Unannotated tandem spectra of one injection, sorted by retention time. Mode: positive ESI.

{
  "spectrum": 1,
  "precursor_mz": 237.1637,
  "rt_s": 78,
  "ions": [[72.0888, 0.099], [107.0559, 1.000], [120.0866, 0.201], [149.0646, 0.061], [169.9369, 0.097], [174.9906, 0.056], [183.9187, 0.073], [198.9349, 0.123], [203.9427, 0.091], [204.9556, 0.083], [213.9261, 0.052], [216.9464, 0.121], [220.1373, 0.234], [234.9551, 0.675]]
}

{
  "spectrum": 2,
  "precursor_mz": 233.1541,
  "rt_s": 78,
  "ions": [[84.0864, 0.161], [85.0367, 0.200], [86.1013, 0.245], [107.0579, 0.763], [110.0776, 0.239], [120.0844, 0.200], [158.9338, 0.265], [185.0875, 0.202], [186.9390, 0.210], [194.9556, 0.186], [198.9346, 0.406], [216.9428, 1.000], [220.1396, 0.177], [222.0117, 0.173]]
}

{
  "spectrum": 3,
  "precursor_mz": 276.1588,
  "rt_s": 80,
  "ions": [[84.0881, 0.034], [86.1038, 0.073], [116.0761, 0.045], [132.1081, 0.037], [136.0816, 0.131], [143.1266, 0.039], [169.9401, 0.030], [198.9344, 0.100], [203.9440, 0.038], [216.9453, 0.161], [234.9557, 1.000], [235.9563, 0.116], [236.9536, 0.083], [252.9660, 0.352]]
}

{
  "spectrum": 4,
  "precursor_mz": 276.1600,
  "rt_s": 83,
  "ions": [[84.0899, 0.029], [86.1031, 0.060], [91.0607, 0.054], [116.0780, 0.073], [119.0548, 0.062], [136.0816, 0.255], [198.9356, 0.092], [216.9458, 0.185], [231.9372, 0.030], [234.9558, 1.000], [235.9553, 0.106], [236.9548, 0.072], [252.9657, 0.304], [253.9665, 0.056]]
}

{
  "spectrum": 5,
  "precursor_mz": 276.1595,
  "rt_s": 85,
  "ions": [[84.0879, 0.044], [86.1055, 0.049], [91.0600, 0.076], [116.0764, 0.057], [119.0550, 0.062], [132.1078, 0.042], [136.0820, 0.189], [198.9358, 0.085], [213.9291, 0.044], [216.9440, 0.139], [234.9559, 1.000], [235.9563, 0.075], [236.9525, 0.052], [252.9656, 0.318]]
}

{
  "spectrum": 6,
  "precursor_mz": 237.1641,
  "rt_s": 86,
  "ions": [[72.0886, 0.106], [107.0555, 1.000], [108.0581, 0.040], [121.0707, 0.081], [149.0652, 0.031], [167.9226, 0.024], [169.9384, 0.038], [185.9344, 0.024], [186.9405, 0.029], [198.9364, 0.024], [203.9407, 0.072], [216.9464, 0.054], [220.1376, 0.159], [234.9550, 0.265]]
}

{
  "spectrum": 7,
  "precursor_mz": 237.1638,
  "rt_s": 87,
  "ions": [[72.0885, 0.078], [107.0552, 1.000], [108.0602, 0.040], [121.0709, 0.039], [149.0654, 0.051], [168.9306, 0.022], [169.9349, 0.025], [186.9403, 0.025], [198.9337, 0.041], [203.9430, 0.050], [216.9440, 0.047], [220.1376, 0.195], [234.9560, 0.284]]
}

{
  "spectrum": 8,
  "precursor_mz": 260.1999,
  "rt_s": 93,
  "ions": [[84.0506, 0.089], [86.1044, 0.149], [128.1113, 0.074], [159.0955, 0.137], [194.9130, 0.110], [198.9349, 0.130], [216.9437, 0.178], [230.9323, 0.088], [234.9555, 1.000], [235.9576, 0.128], [236.9518, 0.170], [244.9406, 0.085], [248.9427, 0.175], [252.9612, 0.363]]
}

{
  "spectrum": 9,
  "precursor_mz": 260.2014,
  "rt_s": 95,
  "ions": [[70.0742, 0.099], [84.0878, 0.152], [86.1044, 0.104], [129.1084, 0.081], [159.0962, 0.081], [170.0673, 0.079], [212.9224, 0.112], [216.9449, 0.140], [230.9359, 0.156], [234.9564, 1.000], [235.9566, 0.206], [236.9525, 0.110], [248.9471, 0.134], [252.9607, 0.307]]
}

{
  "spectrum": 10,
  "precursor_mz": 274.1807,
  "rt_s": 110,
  "ions": [[70.0728, 0.035], [72.0893, 0.080], [110.0760, 0.035], [129.1078, 0.115], [166.9864, 0.028], [188.9767, 0.028], [198.9358, 0.101], [216.9465, 0.192], [230.9339, 0.031], [234.9554, 1.000], [235.9563, 0.055], [236.9545, 0.048], [248.9424, 0.037], [252.9662, 0.347]]
}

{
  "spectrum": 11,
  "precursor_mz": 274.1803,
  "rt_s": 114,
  "ions": [[72.0885, 0.082], [84.0895, 0.021], [86.1034, 0.023], [110.0758, 0.034], [129.1077, 0.110], [136.0818, 0.021], [166.9890, 0.026], [198.9349, 0.048], [216.9460, 0.139], [234.9563, 1.000], [235.9540, 0.031], [248.9437, 0.032], [252.9665, 0.343], [253.9642, 0.027]]
}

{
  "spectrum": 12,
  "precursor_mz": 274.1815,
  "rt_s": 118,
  "ions": [[72.0876, 0.060], [86.1042, 0.027], [116.0735, 0.025], [129.1083, 0.093], [132.1078, 0.025], [158.9307, 0.024], [166.9852, 0.027], [175.1187, 0.023], [198.9358, 0.129], [216.9450, 0.162], [234.9554, 1.000], [235.9565, 0.039], [236.9524, 0.040], [252.9662, 0.361]]
}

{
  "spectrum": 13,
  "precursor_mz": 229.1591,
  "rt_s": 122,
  "ions": [[69.0784, 0.074], [70.0720, 0.292], [72.0857, 0.056], [86.1040, 0.757], [116.0769, 1.000], [117.0813, 0.081], [157.9833, 0.050], [159.0023, 0.076], [170.9676, 0.054], [174.9892, 0.067], [175.9898, 0.054], [181.9568, 0.059], [184.9735, 0.067], [212.9253, 0.064]]
}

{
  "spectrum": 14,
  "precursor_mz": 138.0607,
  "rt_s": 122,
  "ions": [[67.0506, 0.049], [78.0425, 0.211], [79.0496, 0.214], [80.0547, 0.059], [96.0523, 0.381], [108.0513, 0.194], [123.0510, 0.064], [124.0466, 0.061], [136.0455, 0.052], [138.0606, 1.000]]
}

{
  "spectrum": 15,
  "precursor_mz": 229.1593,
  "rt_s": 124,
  "ions": [[69.0790, 0.072], [70.0730, 0.367], [84.0887, 0.062], [86.1038, 0.597], [110.0782, 0.062], [116.0773, 1.000], [136.9565, 0.055], [156.9778, 0.070], [173.9382, 0.067], [174.9916, 0.120], [175.1239, 0.065], [175.9932, 0.070], [176.9903, 0.086], [200.9519, 0.172]]
}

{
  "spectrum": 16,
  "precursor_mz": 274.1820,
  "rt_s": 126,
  "ions": [[84.0889, 0.033], [86.1029, 0.065], [98.9834, 0.023], [110.0780, 0.044], [129.1076, 0.028], [136.0828, 0.025], [158.9332, 0.022], [198.9350, 0.128], [216.9452, 0.149], [230.9365, 0.038], [234.9555, 1.000], [235.9547, 0.065], [236.9590, 0.035], [252.9666, 0.296]]
}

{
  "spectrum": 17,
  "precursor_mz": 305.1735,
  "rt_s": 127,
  "ions": [[100.0823, 0.520], [137.1138, 0.226], [159.1174, 0.101], [221.0195, 0.212], [231.0223, 0.115], [239.0272, 0.448], [245.8960, 0.112], [257.0360, 0.493], [263.9082, 1.000], [264.2090, 0.156], [264.9110, 0.115], [281.9163, 0.134], [282.0312, 0.101], [303.0152, 0.360]]
}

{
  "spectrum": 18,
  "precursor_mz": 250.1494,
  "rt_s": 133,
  "ions": [[84.0878, 0.181], [122.0443, 0.115], [137.0653, 1.000], [144.0823, 0.053], [165.0592, 0.064], [174.9921, 0.089], [179.0771, 0.086], [198.9375, 0.107], [203.9436, 0.078], [216.9428, 0.138], [223.0486, 0.061], [234.9556, 0.822], [235.9570, 0.079], [241.0637, 0.064]]
}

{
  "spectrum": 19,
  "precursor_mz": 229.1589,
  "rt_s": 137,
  "ions": [[69.0783, 0.088], [70.0728, 0.250], [72.0887, 0.274], [84.0878, 0.046], [86.1036, 0.834], [87.1058, 0.042], [110.0747, 0.040], [116.0763, 1.000], [123.0487, 0.043], [149.0655, 0.056], [174.9900, 0.049], [176.9878, 0.029], [185.0748, 0.032], [200.9524, 0.044]]
}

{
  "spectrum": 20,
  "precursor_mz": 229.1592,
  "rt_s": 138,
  "ions": [[69.0769, 0.041], [70.0733, 0.348], [72.0885, 0.245], [84.0870, 0.030], [86.1037, 0.555], [110.0769, 0.020], [116.0771, 1.000], [117.0802, 0.070], [132.1087, 0.032], [136.9565, 0.025], [174.9894, 0.048], [200.9522, 0.020]]
}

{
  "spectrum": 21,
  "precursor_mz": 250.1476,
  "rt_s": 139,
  "ions": [[110.0773, 0.044], [122.0452, 0.050], [129.1084, 0.068], [137.0655, 1.000], [144.0858, 0.063], [156.9821, 0.043], [158.1011, 0.068], [162.0599, 0.043], [168.0855, 0.055], [179.0760, 0.121], [198.9337, 0.050], [216.9431, 0.057], [234.9559, 0.418], [241.0592, 0.044]]
}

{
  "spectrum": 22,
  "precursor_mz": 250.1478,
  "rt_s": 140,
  "ions": [[84.0895, 0.039], [110.0759, 0.042], [122.0410, 0.059], [130.0721, 0.042], [137.0654, 1.000], [144.0875, 0.062], [158.1010, 0.041], [162.0608, 0.067], [168.0873, 0.076], [172.0807, 0.047], [179.0750, 0.080], [200.9532, 0.044], [216.9454, 0.067], [234.9550, 0.379]]
}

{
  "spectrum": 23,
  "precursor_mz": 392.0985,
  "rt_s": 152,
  "ions": [[86.1048, 0.397], [110.0772, 0.311], [136.0800, 0.286], [150.0965, 0.379], [159.0832, 0.241], [198.1187, 0.243], [212.1325, 0.270], [216.1271, 0.792], [230.1430, 1.000], [307.1709, 0.260], [309.1852, 0.777], [339.1950, 0.198], [355.1885, 0.236], [392.0992, 0.730]]
}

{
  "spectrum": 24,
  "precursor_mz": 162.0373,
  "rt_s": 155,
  "ions": [[89.0456, 0.344], [91.0607, 0.037], [106.0720, 0.063], [107.0560, 0.133], [116.0559, 1.000], [117.0613, 0.100], [119.0253, 0.051], [133.0582, 0.123], [134.0657, 0.432], [135.0714, 0.037], [144.0506, 0.692], [145.0571, 0.118], [146.0655, 0.049], [148.0462, 0.068]]
}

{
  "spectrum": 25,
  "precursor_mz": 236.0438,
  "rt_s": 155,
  "ions": [[116.0557, 0.143], [133.0582, 0.088], [134.0654, 0.106], [144.0496, 0.184], [148.0452, 0.065], [161.0534, 0.208], [162.0604, 1.000], [163.0633, 0.087], [178.0545, 0.091], [192.0365, 0.084], [202.0229, 0.077], [210.0497, 0.118], [220.0327, 0.108], [228.0580, 0.126]]
}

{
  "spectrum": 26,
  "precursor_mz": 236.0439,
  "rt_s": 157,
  "ions": [[116.0553, 0.099], [133.0597, 0.043], [134.0667, 0.127], [144.0499, 0.182], [146.0639, 0.048], [161.0526, 0.065], [162.0607, 1.000], [163.0621, 0.091], [178.0542, 0.057], [192.0385, 0.085], [202.0233, 0.072], [210.0481, 0.109], [220.0330, 0.109], [228.0584, 0.082]]
}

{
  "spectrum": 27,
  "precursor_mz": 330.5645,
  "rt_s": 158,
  "ions": [[162.0607, 1.000], [163.0636, 0.092], [190.0547, 0.048], [202.0220, 0.064], [210.0488, 0.084], [220.0324, 0.081], [228.0594, 0.069], [238.0434, 0.135], [246.0117, 0.060], [254.0382, 0.076], [256.0535, 0.155], [264.0221, 0.170], [282.0327, 0.408], [300.0426, 0.070]]
}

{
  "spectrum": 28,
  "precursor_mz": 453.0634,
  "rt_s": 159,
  "ions": [[162.0611, 0.151], [209.1441, 0.069], [220.0345, 0.063], [238.0423, 0.105], [246.0143, 0.126], [254.0377, 0.048], [256.0533, 0.195], [264.0222, 0.330], [265.0255, 0.059], [273.0286, 0.069], [282.0324, 1.000], [283.0362, 0.120], [300.0427, 0.164], [453.0620, 0.122]]
}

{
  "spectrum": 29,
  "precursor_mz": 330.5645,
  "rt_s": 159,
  "ions": [[144.0500, 0.049], [162.0606, 1.000], [163.0638, 0.094], [202.0224, 0.063], [210.0487, 0.096], [220.0328, 0.098], [228.0585, 0.066], [238.0433, 0.144], [246.0119, 0.052], [254.0380, 0.074], [256.0529, 0.147], [264.0226, 0.153], [282.0326, 0.377], [300.0425, 0.066]]
}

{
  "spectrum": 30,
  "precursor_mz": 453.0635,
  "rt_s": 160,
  "ions": [[162.0608, 0.134], [202.0231, 0.051], [209.1459, 0.049], [220.0326, 0.051], [228.0602, 0.051], [238.0422, 0.093], [246.0137, 0.123], [254.0376, 0.047], [256.0531, 0.160], [264.0227, 0.439], [282.0325, 1.000], [283.0359, 0.127], [300.0437, 0.187], [453.0645, 0.107]]
}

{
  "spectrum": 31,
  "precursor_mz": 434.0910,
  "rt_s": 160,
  "ions": [[162.0606, 0.595], [163.0635, 0.072], [190.0549, 0.094], [208.0652, 0.112], [230.0470, 1.000], [231.0498, 0.050], [238.0437, 0.026], [246.0117, 0.037], [256.0537, 0.047], [264.0221, 0.130], [282.0324, 0.354], [283.0355, 0.044], [300.0432, 0.063]]
}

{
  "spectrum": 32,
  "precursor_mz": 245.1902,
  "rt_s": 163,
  "ions": [[86.1040, 0.243], [116.0557, 0.075], [134.0660, 0.095], [144.0495, 0.133], [162.0606, 1.000], [163.0641, 0.064], [192.0370, 0.114], [202.0223, 0.069], [208.0335, 0.049], [210.0479, 0.181], [220.0324, 0.153], [228.0578, 0.124], [236.0278, 0.082], [238.0430, 0.229]]
}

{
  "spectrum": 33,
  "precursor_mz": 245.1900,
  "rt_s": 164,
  "ions": [[86.1038, 0.549], [116.0553, 0.079], [134.0657, 0.104], [144.0497, 0.162], [162.0604, 1.000], [163.0622, 0.058], [192.0378, 0.108], [202.0221, 0.117], [208.0338, 0.090], [210.0475, 0.182], [220.0316, 0.131], [228.0595, 0.171], [236.0273, 0.100], [238.0426, 0.291]]
}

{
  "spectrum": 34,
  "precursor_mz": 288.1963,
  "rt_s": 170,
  "ions": [[70.0743, 0.152], [72.0890, 0.178], [75.0641, 0.086], [84.0875, 0.120], [86.1039, 0.773], [110.0762, 0.132], [116.0776, 0.187], [120.0871, 0.300], [129.1086, 0.587], [130.0914, 0.100], [143.1234, 1.000], [162.0612, 0.092], [238.0427, 0.128], [282.0303, 0.146]]
}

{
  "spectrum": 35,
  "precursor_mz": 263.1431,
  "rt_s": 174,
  "ions": [[70.0735, 0.070], [84.0885, 0.023], [103.0610, 0.123], [110.0773, 0.042], [116.0769, 0.223], [120.0871, 1.000], [121.0900, 0.057], [145.0346, 0.020]]
}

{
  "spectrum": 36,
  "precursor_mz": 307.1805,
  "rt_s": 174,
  "ions": [[70.0739, 1.000], [86.1046, 0.197], [110.0780, 0.429], [112.0931, 0.758], [120.0856, 0.150], [129.1075, 0.138], [130.0714, 0.131], [130.0951, 0.136], [137.0664, 0.453], [162.0607, 0.168], [175.1241, 0.243], [203.0390, 0.215], [305.1659, 0.163], [307.1789, 0.229]]
}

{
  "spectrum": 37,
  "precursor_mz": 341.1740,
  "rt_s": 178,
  "ions": [[86.1035, 0.318], [108.0507, 0.351], [110.0783, 0.289], [120.0866, 0.177], [122.0637, 0.125], [126.0606, 0.299], [130.0933, 0.109], [136.0805, 0.199], [138.0603, 0.201], [146.0648, 0.106], [162.0611, 1.000], [166.0551, 0.370], [297.1487, 0.334], [341.1717, 0.223]]
}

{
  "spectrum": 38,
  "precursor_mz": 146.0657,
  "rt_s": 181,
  "ions": [[77.0467, 0.034], [91.0614, 0.148], [95.0556, 0.030], [101.0450, 0.028], [105.0514, 0.067], [117.0632, 0.080], [118.0705, 0.046], [119.0546, 0.034], [128.0556, 1.000], [129.0552, 0.290], [130.0479, 0.060], [130.0672, 0.039], [132.0490, 0.062], [146.0657, 0.424]]
}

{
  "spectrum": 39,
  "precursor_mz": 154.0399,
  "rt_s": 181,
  "ions": [[102.0521, 0.102], [104.0549, 0.109], [105.0420, 0.056], [117.0655, 0.071], [118.0712, 0.063], [128.0557, 0.726], [129.0622, 1.000], [130.0699, 0.302], [132.0514, 0.510], [133.0583, 0.150], [144.0496, 0.150], [145.0560, 0.093], [146.0657, 0.586], [147.0702, 0.070]]
}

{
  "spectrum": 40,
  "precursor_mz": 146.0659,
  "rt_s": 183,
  "ions": [[75.0314, 0.027], [91.0612, 0.175], [95.0559, 0.039], [101.0453, 0.039], [105.0511, 0.071], [117.0637, 0.114], [118.0710, 0.059], [119.0559, 0.039], [128.0558, 1.000], [129.0534, 0.295], [130.0483, 0.050], [130.0685, 0.043], [132.0508, 0.056], [146.0660, 0.402]]
}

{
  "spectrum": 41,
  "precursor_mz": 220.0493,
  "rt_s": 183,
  "ions": [[118.0718, 0.092], [120.0876, 0.057], [128.0561, 0.371], [129.0568, 0.066], [130.0697, 0.057], [132.0504, 0.098], [146.0661, 1.000], [147.0693, 0.091], [162.0597, 0.144], [184.0123, 0.101], [186.0290, 0.066], [194.0553, 0.052], [202.0223, 0.233], [204.0341, 0.050]]
}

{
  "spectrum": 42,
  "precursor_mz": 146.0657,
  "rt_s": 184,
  "ions": [[75.0302, 0.032], [77.0469, 0.036], [91.0613, 0.174], [95.0558, 0.043], [105.0515, 0.075], [117.0638, 0.114], [118.0710, 0.058], [119.0563, 0.035], [128.0554, 1.000], [129.0547, 0.345], [130.0466, 0.052], [130.0686, 0.059], [132.0503, 0.085], [146.0653, 0.374]]
}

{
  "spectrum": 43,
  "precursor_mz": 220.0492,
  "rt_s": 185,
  "ions": [[118.0717, 0.090], [120.0892, 0.064], [128.0557, 0.430], [130.0719, 0.067], [132.0492, 0.072], [144.0495, 0.058], [146.0655, 1.000], [147.0700, 0.084], [150.0591, 0.047], [162.0594, 0.146], [184.0130, 0.114], [186.0258, 0.052], [192.0374, 0.110], [202.0227, 0.203]]
}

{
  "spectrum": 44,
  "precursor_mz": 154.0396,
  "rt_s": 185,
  "ions": [[56.9750, 0.044], [102.0535, 0.123], [104.0542, 0.049], [105.0512, 0.079], [117.0638, 0.059], [128.0555, 0.857], [129.0627, 1.000], [130.0712, 0.285], [132.0500, 0.604], [133.0564, 0.197], [144.0514, 0.072], [145.0574, 0.054], [146.0656, 0.617], [147.0670, 0.048]]
}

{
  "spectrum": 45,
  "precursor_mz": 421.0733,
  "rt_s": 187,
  "ions": [[70.0737, 0.137], [86.1052, 0.272], [110.0773, 0.151], [120.0875, 0.314], [136.0813, 0.271], [146.0660, 0.192], [162.0612, 0.212], [238.0446, 0.151], [240.0575, 0.205], [248.0273, 0.390], [266.0376, 1.000], [267.0411, 0.154], [276.2010, 0.153], [284.0493, 0.142]]
}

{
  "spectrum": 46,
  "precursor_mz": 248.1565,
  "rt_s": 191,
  "ions": [[84.0882, 0.169], [91.0613, 0.097], [103.0605, 0.061], [107.0558, 0.166], [112.1185, 0.201], [113.0777, 0.110], [119.0552, 0.087], [120.0631, 0.089], [131.0554, 0.109], [155.1238, 0.547], [182.0784, 0.065], [210.0725, 0.146], [225.0954, 1.000], [226.0983, 0.107]]
}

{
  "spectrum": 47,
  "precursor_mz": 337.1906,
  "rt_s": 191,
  "ions": [[72.0883, 0.037], [86.1027, 0.032], [110.0770, 0.040], [114.1087, 0.033], [119.0548, 0.103], [120.0874, 0.063], [143.1241, 0.044], [147.0499, 0.191], [159.0995, 0.039], [175.0436, 0.526], [176.0470, 0.054], [207.0699, 1.000], [208.0732, 0.108], [337.1904, 0.100]]
}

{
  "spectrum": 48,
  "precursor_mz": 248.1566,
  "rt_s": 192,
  "ions": [[84.0881, 0.144], [91.0614, 0.092], [107.0556, 0.135], [112.1187, 0.206], [113.0773, 0.143], [119.0555, 0.070], [120.0632, 0.081], [131.0550, 0.106], [155.1236, 0.572], [179.0900, 0.068], [182.0772, 0.082], [210.0721, 0.158], [225.0955, 1.000], [226.0988, 0.143]]
}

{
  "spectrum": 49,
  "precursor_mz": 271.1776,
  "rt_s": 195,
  "ions": [[84.0885, 0.208], [107.0556, 1.000], [112.1191, 0.349], [121.0709, 0.109], [129.1452, 0.081], [135.0491, 0.147], [148.0581, 0.096], [150.0732, 0.500], [151.0798, 0.085], [155.1243, 0.495], [163.0814, 0.219], [165.0961, 0.237], [191.0750, 0.407], [206.1227, 0.123]]
}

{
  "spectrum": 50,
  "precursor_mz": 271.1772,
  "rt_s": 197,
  "ions": [[84.0876, 0.186], [107.0556, 1.000], [112.1185, 0.406], [113.0778, 0.113], [121.0710, 0.096], [135.0499, 0.167], [148.0566, 0.080], [150.0732, 0.484], [151.0792, 0.084], [155.1232, 0.458], [163.0814, 0.204], [165.0960, 0.209], [191.0755, 0.438], [206.1214, 0.093]]
}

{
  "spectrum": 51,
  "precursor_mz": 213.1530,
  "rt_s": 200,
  "ions": [[79.0613, 0.106], [81.0754, 0.046], [84.9658, 0.063], [91.0620, 0.137], [93.0769, 0.259], [105.0518, 0.057], [105.0756, 0.049], [107.0920, 0.147], [109.0699, 0.048], [133.1073, 0.165], [135.1225, 1.000], [136.1260, 0.068], [151.1138, 0.040], [195.0955, 0.047]]
}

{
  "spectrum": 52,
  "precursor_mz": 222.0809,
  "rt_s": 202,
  "ions": [[107.0558, 0.322], [108.0594, 0.022], [116.0561, 0.074], [134.0659, 0.109], [144.0502, 0.166], [148.0449, 0.071], [162.0608, 1.000], [163.0642, 0.065], [206.1225, 0.075]]
}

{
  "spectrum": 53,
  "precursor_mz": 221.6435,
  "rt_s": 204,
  "ions": [[72.0885, 0.029], [105.0511, 0.022], [107.0558, 0.653], [108.0597, 0.045], [116.0557, 0.088], [121.0714, 0.032], [134.0660, 0.147], [144.0501, 0.214], [148.0443, 0.063], [162.0608, 1.000], [163.0631, 0.080], [206.1224, 0.142]]
}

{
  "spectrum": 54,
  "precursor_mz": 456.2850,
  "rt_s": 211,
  "ions": [[70.0733, 0.356], [86.1037, 0.497], [147.0502, 0.328], [200.1438, 0.780], [206.1214, 0.525], [220.1393, 0.832], [229.1599, 0.613], [246.0801, 0.399], [259.1015, 0.328], [291.2109, 0.589], [308.2376, 0.385], [439.1927, 0.351], [439.2604, 0.427], [456.2899, 1.000]]
}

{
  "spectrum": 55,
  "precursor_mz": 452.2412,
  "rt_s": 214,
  "ions": [[86.1036, 0.131], [100.0823, 0.312], [120.0864, 0.112], [146.0868, 1.000], [147.0896, 0.073], [156.0708, 0.096], [166.0912, 0.027], [169.1384, 0.032], [213.1649, 0.060], [229.1573, 0.026], [239.1786, 0.030], [241.1575, 0.065], [259.1684, 0.199], [287.1613, 0.026]]
}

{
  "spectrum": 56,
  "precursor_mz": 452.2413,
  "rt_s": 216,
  "ions": [[86.1032, 0.091], [100.0825, 0.375], [101.0858, 0.025], [110.0782, 0.024], [120.0872, 0.071], [146.0873, 1.000], [147.0901, 0.082], [156.0723, 0.070], [166.0897, 0.024], [213.1647, 0.070], [241.1594, 0.051], [259.1695, 0.208], [260.1728, 0.029], [279.1752, 0.024]]
}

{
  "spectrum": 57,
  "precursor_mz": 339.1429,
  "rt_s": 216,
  "ions": [[86.1038, 0.525], [116.0765, 0.427], [120.0869, 1.000], [143.1237, 0.368], [172.0335, 0.336], [177.0593, 0.331], [190.0443, 0.281], [208.0538, 0.355], [228.1068, 0.346], [245.1103, 0.560], [251.1080, 0.259], [253.1044, 0.269], [254.1136, 0.510], [319.0990, 0.357]]
}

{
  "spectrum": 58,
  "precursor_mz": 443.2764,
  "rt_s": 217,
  "ions": [[107.0558, 0.114], [120.0870, 0.050], [147.0499, 0.066], [149.0662, 0.053], [205.1383, 0.166], [206.1227, 1.000], [207.1262, 0.140], [220.1381, 0.086], [223.1482, 0.054], [276.2109, 0.110], [277.1962, 0.172], [294.2205, 0.123], [425.2476, 0.088], [443.2758, 0.080]]
}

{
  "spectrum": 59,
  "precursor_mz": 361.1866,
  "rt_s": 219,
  "ions": [[70.0732, 0.057], [84.0899, 0.051], [86.1035, 0.196], [110.0754, 0.060], [116.0748, 0.051], [120.0863, 0.165], [130.0721, 0.051], [130.0864, 0.064], [137.0669, 0.056], [147.1196, 0.083], [159.0958, 0.059], [289.1660, 1.000], [290.1688, 0.091], [361.1864, 0.786]]
}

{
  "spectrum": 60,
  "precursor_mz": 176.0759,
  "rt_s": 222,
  "ions": [[103.0604, 0.109], [130.0703, 1.000], [146.0703, 0.048], [156.9695, 0.053]]
}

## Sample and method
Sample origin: Mus musculus
Mass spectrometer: impact
Preparation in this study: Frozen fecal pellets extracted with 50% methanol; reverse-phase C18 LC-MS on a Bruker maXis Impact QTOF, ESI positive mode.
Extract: 50% methanol
Time: day 17 post-infection
Health: Chagas disease (infected)
Method: LC-MS C18 positive ESI, maXis Impact
Latitude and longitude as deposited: 32.84 N, 117.26 W
Material: feces
Treatment: Trypanosoma cruzi infection (CL+Luc)
Infection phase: post
